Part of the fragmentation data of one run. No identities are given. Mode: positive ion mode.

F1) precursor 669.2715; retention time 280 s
M/Z | Rel. Int. (%)
123.1150 | 10.1
133.0874 | 17.0
140.1162 | 10.5
141.0662 | 9.8
146.0936 | 11.4
165.1040 | 11.8
169.0999 | 19.9
177.0453 | 10.8
177.1121 | 18.6
221.1344 | 12.4
227.1411 | 26.1
232.1264 | 16.3
268.7866 | 14.1
289.0423 | 13.7
289.1750 | 10.5
369.1795 | 14.7
379.1913 | 9.8
396.0567 | 11.4
398.1819 | 11.8
398.2640 | 10.1
441.2623 | 10.5
479.2567 | 11.8
489.2043 | 12.4
501.5448 | 13.1
609.2430 | 15.7
610.3707 | 10.5
666.3695 | 10.5
669.2703 | 100.0

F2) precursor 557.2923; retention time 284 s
M/Z | Rel. Int. (%)
87.0425 | 2.7
117.0647 | 2.5
133.0805 | 2.2
146.0933 | 2.5
149.0819 | 3.2
178.1131 | 2.6
179.0990 | 4.0
186.1270 | 2.4
215.1268 | 4.7
218.0943 | 2.3
243.2002 | 2.5
257.1936 | 2.3
317.3865 | 2.2
339.1065 | 2.3
339.1612 | 2.5
367.2597 | 3.9
370.2080 | 2.3
461.2194 | 2.6
481.2539 | 2.6
500.6808 | 2.6
505.7699 | 2.4
512.0937 | 2.6
519.2954 | 3.1
538.9309 | 3.0
541.3967 | 2.6
555.2355 | 8.0
555.2579 | 9.8
557.2954 | 100.0

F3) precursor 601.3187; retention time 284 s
M/Z | Rel. Int. (%)
135.1178 | 3.4
177.0625 | 3.5
177.1151 | 8.8
192.0077 | 3.2
199.1119 | 3.3
213.1250 | 5.4
215.1292 | 3.1
217.1198 | 4.3
229.1456 | 2.9
231.1189 | 2.8
245.1493 | 6.4
294.2518 | 3.0
352.0272 | 3.1
388.1998 | 3.0
431.2253 | 3.9
480.2436 | 5.6
501.7337 | 3.1
503.2489 | 2.9
520.5801 | 3.2
539.2451 | 4.4
559.2900 | 3.0
560.9541 | 3.6
588.3276 | 5.2
589.1867 | 4.2
597.9904 | 3.1
599.2747 | 13.7
599.3379 | 3.5
601.3214 | 100.0

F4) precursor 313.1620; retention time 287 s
M/Z | Rel. Int. (%)
81.0707 | 9.4
91.0545 | 10.5
93.0691 | 4.9
145.0942 | 3.8
147.1160 | 6.0
151.1127 | 5.1
155.9747 | 5.6
167.1012 | 6.9
169.1182 | 3.6
172.9474 | 4.5
173.1338 | 4.2
183.1310 | 6.2
197.1534 | 6.7
198.9068 | 4.0
215.1589 | 5.6
231.0611 | 4.5
253.1783 | 4.9
267.1367 | 6.7
275.2018 | 5.4
294.9844 | 4.0
295.1917 | 4.9
311.1583 | 7.4
313.1642 | 100.0

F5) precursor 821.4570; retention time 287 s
M/Z | Rel. Int. (%)
155.0937 | 11.0
188.8804 | 8.8
197.1148 | 9.7
197.1345 | 8.8
213.1645 | 13.5
228.1357 | 9.7
270.9010 | 8.8
272.9827 | 8.8
331.1547 | 9.1
367.1353 | 11.6
374.2325 | 11.9
425.2514 | 10.3
466.2109 | 9.7
481.2875 | 11.0
513.1990 | 10.0
598.2760 | 10.0
715.3397 | 11.9
726.2747 | 9.1
727.2576 | 8.8
733.4238 | 9.1
735.9447 | 9.7
746.9119 | 9.1
759.3295 | 9.7
799.0534 | 9.4
819.3322 | 11.0
819.3936 | 13.8
819.4739 | 10.0
821.4460 | 100.0

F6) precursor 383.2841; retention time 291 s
M/Z | Rel. Int. (%)
171.1376 | 100.0
172.1411 | 11.1
365.2560 | 13.4
366.2591 | 2.8

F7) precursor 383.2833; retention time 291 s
M/Z | Rel. Int. (%)
171.1375 | 100.0
172.1408 | 12.3
365.2559 | 12.9
381.1876 | 2.0

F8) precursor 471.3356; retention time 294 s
M/Z | Rel. Int. (%)
89.0588 | 3.5
171.1378 | 100.0
172.1409 | 10.6
177.1113 | 2.0
453.3057 | 15.6
454.3092 | 3.9
471.3372 | 3.7

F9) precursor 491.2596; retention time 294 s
M/Z | Rel. Int. (%)
140.0702 | 3.4
145.0453 | 3.4
205.1214 | 3.0
207.1212 | 3.3
217.0941 | 2.8
223.1408 | 3.0
252.1278 | 2.4
275.1144 | 4.1
275.1963 | 2.8
277.0114 | 2.7
313.2389 | 4.9
319.0854 | 3.2
347.2574 | 2.6
355.0951 | 2.4
367.9951 | 3.9
383.2143 | 3.9
389.2234 | 2.5
395.1404 | 2.5
395.2459 | 4.1
402.3689 | 3.5
407.2735 | 2.8
413.2603 | 2.9
415.2365 | 2.6
417.2023 | 2.9
437.2708 | 5.3
489.1480 | 2.5
489.2688 | 50.8
491.2607 | 100.0

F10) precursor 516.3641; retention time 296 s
M/Z | Rel. Int. (%)
89.0584 | 4.6
133.0857 | 4.7
171.1377 | 100.0
172.1406 | 10.6
497.3334 | 15.8
498.3354 | 4.9
514.3578 | 21.1

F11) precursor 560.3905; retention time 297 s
M/Z | Rel. Int. (%)
89.0585 | 4.5
133.0854 | 5.5
171.1378 | 100.0
172.1409 | 11.2
177.1122 | 2.6
541.3586 | 16.9
542.3622 | 4.4
558.3852 | 35.5
560.3906 | 2.2

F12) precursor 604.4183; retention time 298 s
M/Z | Rel. Int. (%)
89.0584 | 5.1
133.0853 | 8.0
171.1379 | 100.0
172.1412 | 13.6
177.1111 | 2.7
463.2514 | 2.9
585.3849 | 14.8
586.3856 | 4.9
602.4113 | 50.8
604.4175 | 3.8

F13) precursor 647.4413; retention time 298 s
M/Z | Rel. Int. (%)
89.0581 | 6.8
133.0854 | 7.0
171.1377 | 100.0
172.1410 | 11.9
177.1118 | 2.2
507.2740 | 2.3
629.4105 | 10.3
630.4164 | 2.8
647.4410 | 18.0

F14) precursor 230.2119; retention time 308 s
M/Z | Rel. Int. (%)
90.0532 | 3.2
164.0908 | 5.3
169.0967 | 3.3
202.2182 | 53.8
212.1974 | 13.6
230.2136 | 100.0

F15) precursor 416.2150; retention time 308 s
M/Z | Rel. Int. (%)
81.0322 | 2.1
119.0847 | 100.0
120.0871 | 12.6
135.0793 | 14.3
136.0854 | 2.0
281.1393 | 3.6
391.1491 | 2.0

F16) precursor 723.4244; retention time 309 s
M/Z | Rel. Int. (%)
130.0769 | 5.1
154.8994 | 4.8
183.1209 | 5.5
243.1443 | 5.5
263.1513 | 5.5
279.0689 | 5.1
285.1974 | 5.8
299.2003 | 5.0
337.2399 | 7.7
373.2676 | 11.3
384.2482 | 5.1
387.1481 | 5.3
411.1813 | 6.0
411.2492 | 100.0
412.2515 | 24.3
514.3143 | 6.0
590.8734 | 5.0
645.4312 | 5.1
663.2952 | 9.4
668.2857 | 6.8
701.2889 | 7.2
703.2971 | 6.3
717.4099 | 5.3
719.8123 | 6.2
720.3634 | 9.4
721.3376 | 6.5
721.4297 | 15.9
721.4960 | 8.5

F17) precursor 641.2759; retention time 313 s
M/Z | Rel. Int. (%)
135.0793 | 7.3
143.0881 | 12.2
199.1465 | 17.7
213.1289 | 8.1
221.1359 | 10.0
242.7668 | 8.1
259.1687 | 9.6
275.2418 | 7.7
309.1701 | 7.5
313.2744 | 7.5
314.1807 | 7.9
323.2530 | 10.2
325.2448 | 9.2
326.2681 | 8.3
328.2002 | 9.2
370.1978 | 8.5
399.1973 | 7.5
418.2495 | 7.3
459.2351 | 12.8
519.2634 | 8.1
521.2422 | 19.0
580.2838 | 8.5
581.2648 | 38.6
582.2661 | 11.7
593.8382 | 7.7
639.2941 | 47.8
639.4220 | 10.7
641.2786 | 100.0

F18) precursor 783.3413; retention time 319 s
M/Z | Rel. Int. (%)
101.0957 | 8.6
129.0673 | 10.8
169.1006 | 6.1
171.1400 | 7.8
172.1149 | 6.1
182.1026 | 7.0
199.1236 | 6.1
247.1541 | 5.9
263.1395 | 5.7
345.1893 | 6.5
369.1443 | 7.6
387.1412 | 14.1
399.7943 | 6.1
416.2497 | 6.5
543.2591 | 6.8
566.3324 | 6.1
603.2790 | 8.6
643.3218 | 7.4
663.3066 | 7.4
719.2657 | 6.8
723.3198 | 20.3
724.3400 | 15.1
740.2568 | 7.2
755.4549 | 6.5
779.3859 | 6.1
780.4771 | 7.8
781.4088 | 10.8
783.3454 | 100.0

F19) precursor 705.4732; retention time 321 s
M/Z | Rel. Int. (%)
117.0663 | 3.5
121.0903 | 2.8
133.0875 | 2.9
133.1071 | 4.7
135.1171 | 3.9
145.0989 | 3.1
149.1322 | 5.5
159.1161 | 4.6
171.1387 | 3.8
197.9676 | 2.8
202.1641 | 3.1
215.1762 | 5.6
243.2106 | 3.3
335.1567 | 3.3
339.2691 | 8.2
340.2715 | 4.9
355.2659 | 2.9
357.1457 | 2.9
357.2783 | 100.0
358.2813 | 25.4
359.2818 | 4.8
371.1642 | 4.7
373.2762 | 10.2
375.2916 | 6.4
405.1687 | 4.2
700.3418 | 3.3
703.4145 | 3.7
703.4486 | 4.3

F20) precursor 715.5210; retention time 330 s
M/Z | Rel. Int. (%)
91.0524 | 17.0
115.0740 | 15.8
117.0899 | 97.9
124.0799 | 13.6
133.0876 | 14.6
175.0959 | 18.5
175.1327 | 100.0
176.1312 | 26.0
181.0989 | 17.0
197.1377 | 15.1
227.1993 | 23.0
233.1791 | 44.8
234.1783 | 18.5
291.2209 | 59.4
292.2175 | 15.1
297.1838 | 38.8
328.2335 | 15.8
343.2167 | 13.9
357.2102 | 14.8
371.1613 | 52.1
390.3054 | 13.0
407.3043 | 14.8
421.1793 | 13.6
483.3614 | 16.7
657.3033 | 13.6
713.4168 | 26.4
713.9064 | 13.6
715.5245 | 51.5

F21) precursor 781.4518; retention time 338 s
M/Z | Rel. Int. (%)
115.0730 | 3.1
137.0623 | 3.8
177.0558 | 3.5
190.1397 | 3.0
199.1688 | 11.3
200.1736 | 3.6
239.1573 | 3.2
249.1305 | 3.2
277.0977 | 3.1
311.9543 | 3.8
331.1740 | 3.3
369.1162 | 3.1
377.1211 | 3.0
389.2657 | 3.1
423.1593 | 3.3
437.2315 | 3.9
543.3441 | 3.8
639.3291 | 3.0
723.4475 | 7.6
724.4675 | 7.5
759.3446 | 3.1
760.4695 | 4.1
777.4832 | 4.4
778.4492 | 5.7
778.5279 | 3.5
779.4194 | 6.1
779.5102 | 21.9
781.4561 | 100.0

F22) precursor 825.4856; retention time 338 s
M/Z | Rel. Int. (%)
117.0674 | 7.9
118.0873 | 4.6
133.0856 | 5.9
133.1033 | 4.6
164.1497 | 4.6
199.1670 | 12.9
200.1741 | 9.6
225.0172 | 4.6
243.1285 | 4.7
250.1751 | 5.6
313.7775 | 4.5
323.2063 | 6.8
342.2131 | 5.3
433.0297 | 4.5
434.4426 | 4.5
456.3481 | 4.9
527.3175 | 5.0
555.2228 | 4.5
571.1663 | 4.7
605.3793 | 4.5
605.8652 | 5.5
741.3627 | 11.5
747.5367 | 5.5
765.3298 | 11.2
821.5377 | 9.3
822.5209 | 10.6
823.5294 | 6.0
825.4837 | 100.0

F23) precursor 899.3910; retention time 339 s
M/Z | Rel. Int. (%)
129.0692 | 6.2
133.0939 | 8.5
165.0741 | 6.2
169.0984 | 14.5
177.1151 | 13.4
187.1445 | 6.5
197.1346 | 7.4
210.1351 | 8.0
213.1135 | 6.5
241.1853 | 7.6
249.1245 | 6.2
277.1959 | 8.7
278.1949 | 7.4
335.2385 | 7.1
397.2370 | 21.8
416.2473 | 6.7
533.2279 | 11.3
657.3268 | 16.0
779.3218 | 6.7
780.3574 | 11.1
781.4067 | 6.4
820.5916 | 16.1
838.4051 | 7.4
839.3622 | 13.1
840.3811 | 12.0
895.4187 | 8.9
897.4096 | 44.3
899.3973 | 100.0

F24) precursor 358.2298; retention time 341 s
M/Z | Rel. Int. (%)
81.0678 | 20.4
83.0837 | 8.8
85.0639 | 3.5
93.0671 | 5.1
95.0838 | 27.8
97.0982 | 4.7
107.0824 | 26.0
109.0992 | 8.1
110.1065 | 6.7
121.1000 | 35.7
125.1151 | 6.9
135.1139 | 23.7
136.1167 | 6.2
139.1083 | 6.9
149.1277 | 6.7
163.1449 | 5.6
177.1632 | 100.0
178.1655 | 18.5
179.1707 | 4.6
187.1102 | 4.9
195.1721 | 7.6
218.1928 | 4.4
221.1405 | 5.8
237.1837 | 20.7
237.2184 | 3.5
242.1481 | 3.7
255.1970 | 4.2
297.2098 | 19.9

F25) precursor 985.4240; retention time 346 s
M/Z | Rel. Int. (%)
133.0655 | 8.4
145.1030 | 10.4
148.1162 | 7.3
162.1360 | 7.7
169.0991 | 8.6
206.0740 | 8.4
210.1130 | 6.8
221.1316 | 7.0
222.1280 | 7.0
246.1390 | 6.8
274.1704 | 7.0
449.2410 | 10.4
625.3279 | 10.4
660.3181 | 7.9
709.1352 | 7.0
740.4495 | 9.3
801.5406 | 7.5
804.3859 | 8.6
805.3934 | 9.3
894.4147 | 7.5
921.5904 | 10.4
923.4261 | 15.4
925.4046 | 27.8
926.4332 | 24.0
981.4401 | 11.9
982.4259 | 17.0
983.4549 | 45.8
985.4302 | 100.0

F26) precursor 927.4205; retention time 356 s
M/Z | Rel. Int. (%)
91.1045 | 5.5
119.0818 | 6.6
169.1026 | 8.8
179.0828 | 5.6
197.1309 | 6.4
237.1613 | 5.2
363.2673 | 5.9
505.2951 | 5.5
567.2852 | 10.6
626.3418 | 6.2
627.3099 | 16.4
673.3644 | 5.3
685.3530 | 9.7
687.3665 | 12.7
748.3457 | 5.5
805.3718 | 5.7
807.3800 | 8.5
826.5733 | 5.9
863.4127 | 6.2
865.4207 | 16.0
867.4071 | 17.2
868.4025 | 17.7
923.4470 | 5.5
924.4480 | 8.6
924.5202 | 8.1
925.4444 | 64.9
925.5545 | 6.9
927.4230 | 100.0

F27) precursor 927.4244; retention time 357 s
M/Z | Rel. Int. (%)
145.1038 | 9.1
183.1133 | 8.6
193.0985 | 8.0
209.1239 | 7.6
219.1223 | 7.3
366.2747 | 7.6
425.2652 | 9.2
487.3006 | 7.6
505.3023 | 8.9
565.3151 | 12.7
568.3075 | 8.1
692.3076 | 7.6
747.3432 | 8.6
805.4046 | 11.0
807.3884 | 12.6
825.5641 | 8.8
827.5757 | 9.6
847.5980 | 8.3
865.4146 | 14.2
866.4333 | 8.9
867.3959 | 30.4
923.4327 | 9.9
923.5431 | 14.0
923.5841 | 15.9
924.4717 | 13.7
924.5690 | 15.9
925.4468 | 92.5
927.4260 | 100.0

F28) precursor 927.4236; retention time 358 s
M/Z | Rel. Int. (%)
131.0827 | 17.0
159.1090 | 9.3
187.1520 | 8.3
209.1297 | 8.9
235.1523 | 9.5
365.2515 | 19.7
385.1752 | 12.4
389.2871 | 7.9
535.5994 | 8.3
565.3321 | 10.6
627.3157 | 15.6
628.3233 | 8.7
649.3705 | 8.7
685.3625 | 12.4
687.3321 | 15.2
745.3730 | 9.5
747.3793 | 10.8
805.4151 | 11.4
806.4058 | 8.3
807.3744 | 11.8
865.4260 | 16.4
866.4005 | 10.4
867.4012 | 14.9
868.3989 | 16.8
923.5713 | 11.2
924.5552 | 9.6
925.4420 | 93.3
927.4244 | 100.0

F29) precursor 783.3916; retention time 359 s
M/Z | Rel. Int. (%)
133.0895 | 25.2
159.1125 | 8.5
177.1189 | 16.2
189.1648 | 10.4
201.1644 | 13.4
244.1708 | 11.1
288.1828 | 9.0
355.2415 | 10.6
388.1331 | 8.8
483.2871 | 10.2
541.3159 | 13.6
601.3271 | 10.2
602.3331 | 9.5
603.3333 | 8.1
662.3466 | 11.1
663.3646 | 9.2
669.3719 | 9.5
721.3370 | 12.0
721.3834 | 18.2
723.3631 | 49.4
727.3245 | 9.2
732.4592 | 8.8
779.3392 | 9.9
779.3805 | 16.2
780.4109 | 9.7
780.5093 | 9.2
781.4070 | 100.0
781.5168 | 18.9

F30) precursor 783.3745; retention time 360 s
M/Z | Rel. Int. (%)
80.0506 | 6.0
133.0844 | 15.6
171.1370 | 19.0
177.1151 | 10.9
185.1332 | 7.7
189.1676 | 6.2
227.1781 | 6.2
281.2216 | 10.0
417.2021 | 7.8
483.2710 | 6.8
489.0833 | 5.8
541.3121 | 6.1
544.2889 | 10.5
601.3453 | 9.4
603.3096 | 10.5
604.3121 | 7.6
661.3577 | 13.4
663.3427 | 8.7
664.3469 | 5.8
701.4923 | 7.0
719.3692 | 8.4
721.3737 | 12.1
723.3768 | 20.3
724.3568 | 16.4
779.3870 | 5.8
781.3994 | 73.8
781.5139 | 5.8
783.3836 | 100.0

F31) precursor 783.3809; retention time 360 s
M/Z | Rel. Int. (%)
133.0855 | 9.8
133.1009 | 5.9
145.0980 | 5.6
171.1407 | 11.9
173.1335 | 6.0
225.1642 | 6.1
229.1532 | 5.6
341.2458 | 8.0
482.2531 | 5.9
483.2750 | 13.3
541.3109 | 8.5
543.2990 | 9.0
544.2933 | 6.4
601.3336 | 13.3
603.3080 | 9.3
606.6024 | 7.0
661.3629 | 9.0
663.3363 | 12.4
721.3749 | 18.4
722.3882 | 10.8
723.3506 | 29.2
724.3594 | 10.6
724.3958 | 10.7
779.3907 | 5.5
779.4515 | 5.6
780.4445 | 14.0
781.4006 | 100.0
783.3820 | 89.2

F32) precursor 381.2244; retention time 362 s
M/Z | Rel. Int. (%)
91.0536 | 3.1
99.0410 | 2.1
105.0429 | 3.0
123.1136 | 3.2
137.1376 | 1.9
142.1651 | 3.4
149.0398 | 2.1
161.1444 | 3.0
171.0143 | 3.9
183.0908 | 2.2
205.1203 | 2.5
213.0649 | 1.7
259.1042 | 2.8
261.1813 | 3.1
263.1998 | 2.2
263.9769 | 2.6
321.2088 | 27.9
321.2438 | 2.2
322.2050 | 8.1
341.2063 | 6.0
342.2169 | 5.5
359.2236 | 6.2
361.9391 | 2.0
363.2619 | 1.8
379.1629 | 2.0
379.2021 | 1.8
379.2483 | 5.9
381.2276 | 100.0

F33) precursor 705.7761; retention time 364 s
M/Z | Rel. Int. (%)
87.0419 | 30.7
89.0578 | 100.0
102.0678 | 16.1
117.0922 | 15.1
119.0867 | 23.6
121.0627 | 22.4
124.0808 | 26.1
133.0850 | 68.6
166.0906 | 17.6
177.1124 | 51.8
178.1162 | 15.6
188.1057 | 25.4
199.1250 | 24.9
212.1339 | 15.3
221.1396 | 42.5
227.2000 | 22.6
232.1279 | 24.1
247.2078 | 17.1
265.1648 | 19.8
309.1642 | 15.8
327.2286 | 22.4
451.2280 | 21.6
467.2857 | 16.3
627.3371 | 15.8
649.3185 | 14.3
702.4479 | 20.6
703.4342 | 47.2
703.9327 | 33.4

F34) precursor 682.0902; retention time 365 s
M/Z | Rel. Int. (%)
85.0974 | 10.0
87.0417 | 12.7
89.0581 | 44.8
124.0801 | 14.5
127.1477 | 15.5
133.0855 | 70.5
146.0930 | 9.8
155.0958 | 11.2
168.1090 | 9.4
177.1120 | 37.9
188.1037 | 14.4
199.1267 | 10.6
210.1159 | 17.4
221.1382 | 30.2
232.1298 | 16.1
247.2091 | 11.5
254.1439 | 17.1
276.1568 | 11.2
291.2296 | 13.5
297.2473 | 16.2
311.6995 | 13.5
333.2224 | 10.7
407.2037 | 15.1
678.4071 | 16.8
679.4253 | 24.2
680.0969 | 29.5
680.4334 | 37.8
682.0858 | 100.0

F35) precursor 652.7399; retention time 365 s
M/Z | Rel. Int. (%)
85.0988 | 13.0
87.0419 | 29.9
89.0577 | 62.2
127.1477 | 14.1
131.0715 | 12.3
133.0852 | 100.0
165.0922 | 20.6
166.0915 | 30.2
177.1115 | 50.5
188.1013 | 17.8
199.1278 | 13.4
199.1709 | 11.5
210.1178 | 14.6
221.1379 | 36.9
232.1321 | 22.1
247.2072 | 27.3
254.1459 | 13.8
265.1665 | 20.4
291.2308 | 25.0
333.2218 | 12.8
363.1799 | 14.1
407.2035 | 10.6
451.2341 | 12.3
646.7194 | 13.2
647.0682 | 15.0
650.7473 | 31.2
651.0836 | 50.4
652.7310 | 99.4

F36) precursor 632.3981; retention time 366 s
M/Z | Rel. Int. (%)
80.0533 | 12.6
85.0993 | 28.5
87.0418 | 21.5
89.0583 | 100.0
102.0683 | 12.8
117.0888 | 12.0
121.0640 | 28.5
124.0798 | 24.7
127.1472 | 13.1
133.0852 | 88.8
146.0947 | 18.2
147.0806 | 9.9
155.0985 | 21.5
165.0910 | 21.3
166.0900 | 17.1
168.1063 | 10.8
177.1128 | 59.6
199.1218 | 16.2
221.1400 | 40.3
243.1501 | 9.9
247.2063 | 26.1
254.1389 | 13.2
291.2323 | 20.5
311.2032 | 10.6
407.2041 | 13.2
451.2303 | 13.4
629.3831 | 14.8
630.3815 | 13.1

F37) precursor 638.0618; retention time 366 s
M/Z | Rel. Int. (%)
85.0996 | 14.2
87.0415 | 13.5
89.0585 | 69.9
102.0670 | 15.7
117.0907 | 12.5
121.0638 | 27.6
124.0800 | 13.3
133.0853 | 100.0
144.0758 | 15.1
155.1001 | 13.4
165.0923 | 18.6
166.0917 | 16.3
177.1121 | 64.6
188.1040 | 21.4
199.1256 | 18.3
210.1187 | 14.1
221.1408 | 21.4
232.1320 | 12.9
247.2051 | 18.5
276.1545 | 12.3
291.2319 | 19.9
309.1926 | 12.9
407.2031 | 17.3
632.0488 | 15.1
632.3881 | 19.4
636.0690 | 29.8
636.4046 | 41.0
638.0583 | 87.1

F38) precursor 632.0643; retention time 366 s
M/Z | Rel. Int. (%)
80.0536 | 8.3
85.0993 | 18.3
87.0420 | 17.7
89.0582 | 100.0
102.0660 | 15.5
117.0895 | 9.0
121.0639 | 29.6
124.0806 | 21.9
127.1473 | 12.6
131.0684 | 10.9
133.0854 | 87.1
146.0921 | 12.6
155.0999 | 17.9
165.0907 | 15.1
166.0894 | 11.2
177.1122 | 48.1
199.1270 | 24.2
221.1373 | 20.9
247.2043 | 11.5
265.1661 | 10.2
291.2325 | 22.1
292.2378 | 9.9
311.2048 | 12.1
355.2302 | 8.0
451.2296 | 12.9
495.2554 | 7.9
629.3909 | 12.6
630.3822 | 8.5

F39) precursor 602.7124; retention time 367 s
M/Z | Rel. Int. (%)
80.0529 | 13.2
85.0994 | 27.0
87.0426 | 20.2
89.0578 | 84.4
102.0667 | 18.0
117.0900 | 8.7
121.0640 | 23.6
124.0805 | 26.6
127.1462 | 12.8
131.0699 | 9.8
133.0853 | 100.0
146.0932 | 20.5
155.0987 | 24.8
165.0900 | 13.2
168.1071 | 11.2
175.0961 | 12.9
177.1120 | 78.0
188.1031 | 9.5
199.1261 | 17.1
209.1163 | 8.8
210.1187 | 9.1
221.1368 | 35.4
243.1523 | 16.0
247.2058 | 19.3
265.1649 | 14.0
291.2296 | 12.7
407.2036 | 10.8
451.2255 | 8.6

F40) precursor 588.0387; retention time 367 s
M/Z | Rel. Int. (%)
80.0534 | 19.5
85.0998 | 25.7
87.0427 | 23.3
89.0579 | 100.0
102.0665 | 16.1
121.0641 | 31.1
124.0802 | 28.6
127.1480 | 14.9
131.0678 | 12.2
133.0851 | 88.8
144.0764 | 10.3
146.0926 | 14.1
147.0809 | 13.5
155.0980 | 17.1
165.0914 | 18.3
166.0898 | 14.7
168.1061 | 12.6
175.0956 | 9.2
177.1116 | 62.0
199.1211 | 10.7
210.1174 | 12.6
221.1386 | 24.0
247.2062 | 13.4
265.1601 | 10.6
291.2318 | 25.2
451.2309 | 14.1
585.3516 | 14.5
585.8560 | 12.7

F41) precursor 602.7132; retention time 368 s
M/Z | Rel. Int. (%)
85.0994 | 28.8
87.0419 | 20.2
89.0584 | 100.0
102.0664 | 25.9
121.0638 | 33.3
124.0794 | 12.7
127.1464 | 12.5
133.0848 | 92.0
144.0773 | 12.8
146.0941 | 16.1
147.0799 | 11.6
155.0987 | 29.5
165.0898 | 19.1
175.0965 | 13.0
177.1118 | 72.0
188.1025 | 13.6
199.1256 | 20.9
209.1193 | 9.9
221.1390 | 31.1
232.1290 | 12.1
243.1503 | 11.9
247.2056 | 20.0
265.1649 | 13.9
289.1893 | 12.0
291.2335 | 26.4
407.2033 | 11.9
451.2314 | 13.2
600.3613 | 10.3

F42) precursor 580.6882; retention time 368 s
M/Z | Rel. Int. (%)
85.0998 | 43.1
87.0429 | 21.9
89.0582 | 96.5
102.0663 | 19.8
117.0908 | 12.3
121.0637 | 33.8
124.0813 | 18.2
127.1446 | 16.6
131.0690 | 12.4
133.0847 | 100.0
144.0781 | 21.7
149.0945 | 11.2
155.0980 | 16.4
165.0902 | 21.4
166.0886 | 29.9
168.1068 | 12.8
177.1119 | 74.4
188.1030 | 20.3
199.1256 | 11.5
210.1150 | 16.7
221.1385 | 28.7
227.1999 | 12.8
243.1499 | 14.7
247.2065 | 22.8
291.2335 | 15.5
407.2080 | 14.3
495.2567 | 16.7
579.0226 | 25.5

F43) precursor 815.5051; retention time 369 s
M/Z | Rel. Int. (%)
87.0424 | 4.6
89.0578 | 15.9
121.0643 | 4.2
131.0688 | 2.4
133.0848 | 21.5
134.0878 | 2.9
144.0782 | 3.7
147.0789 | 2.1
165.0924 | 2.3
166.0877 | 3.9
175.0934 | 3.0
177.1109 | 13.2
221.1373 | 2.7
227.1999 | 100.0
228.2042 | 12.1
243.1541 | 3.7
247.2055 | 3.9
265.1626 | 5.9
271.2248 | 2.5
291.2322 | 6.3
292.2325 | 2.0
309.1907 | 3.6
353.2186 | 2.0
811.5394 | 3.5
812.4826 | 2.8
813.0117 | 29.0
813.5142 | 34.4

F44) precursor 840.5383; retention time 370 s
M/Z | Rel. Int. (%)
89.0580 | 1.7
133.0861 | 1.3
227.2001 | 2.2
228.2038 | 2.2
639.3582 | 3.0
836.5847 | 1.6
837.5041 | 10.7
838.0065 | 9.7
838.5054 | 4.8
839.0027 | 2.0
840.5381 | 100.0

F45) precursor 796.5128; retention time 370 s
M/Z | Rel. Int. (%)
89.0583 | 1.6
133.0849 | 2.1
177.1113 | 1.9
227.2028 | 1.3
228.2056 | 1.3
595.3287 | 2.3
792.5573 | 2.1
793.4789 | 8.0
793.9799 | 6.3
794.4836 | 2.9
794.9818 | 1.4
796.5130 | 100.0

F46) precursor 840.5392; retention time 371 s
M/Z | Rel. Int. (%)
133.0853 | 1.5
227.2009 | 2.3
228.2031 | 1.8
639.3588 | 2.4
836.5889 | 1.6
837.5051 | 3.1
838.0089 | 2.5
838.5099 | 1.9
840.5394 | 100.0

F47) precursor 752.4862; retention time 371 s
M/Z | Rel. Int. (%)
89.0585 | 2.6
133.0852 | 2.7
177.1120 | 2.2
227.2007 | 1.6
551.3045 | 2.6
749.4514 | 5.7
749.9538 | 5.5
750.4548 | 3.1
752.4866 | 100.0

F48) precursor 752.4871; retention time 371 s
M/Z | Rel. Int. (%)
133.0848 | 1.5
227.2014 | 1.7
551.3027 | 2.7
749.4525 | 2.4
749.9517 | 2.3
750.4531 | 1.6
752.4871 | 100.0

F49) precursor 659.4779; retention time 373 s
M/Z | Rel. Int. (%)
89.0585 | 5.6
133.0853 | 6.6
177.1117 | 2.4
227.2009 | 100.0
228.2044 | 18.5
463.2521 | 2.5
641.4476 | 9.7
642.4497 | 3.2
659.4782 | 14.9

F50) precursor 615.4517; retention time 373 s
M/Z | Rel. Int. (%)
89.0585 | 5.6
133.0853 | 5.1
177.1118 | 2.1
227.2009 | 100.0
228.2040 | 16.0
597.4214 | 10.3
598.4233 | 3.4
615.4519 | 11.3

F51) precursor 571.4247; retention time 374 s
M/Z | Rel. Int. (%)
89.0584 | 4.6
133.0855 | 5.0
227.2009 | 100.0
228.2047 | 16.7
553.3959 | 13.7
554.3992 | 4.1
571.4256 | 8.0

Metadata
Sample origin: Homo sapiens
Acquired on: maXis
Preparation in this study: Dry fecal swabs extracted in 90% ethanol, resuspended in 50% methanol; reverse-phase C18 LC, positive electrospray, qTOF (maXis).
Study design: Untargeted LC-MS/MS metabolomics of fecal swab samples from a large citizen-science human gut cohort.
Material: feces
Extract: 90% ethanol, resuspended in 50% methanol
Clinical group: unhealthy (not otherwise specified)
Data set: AmericanGut3K dataset
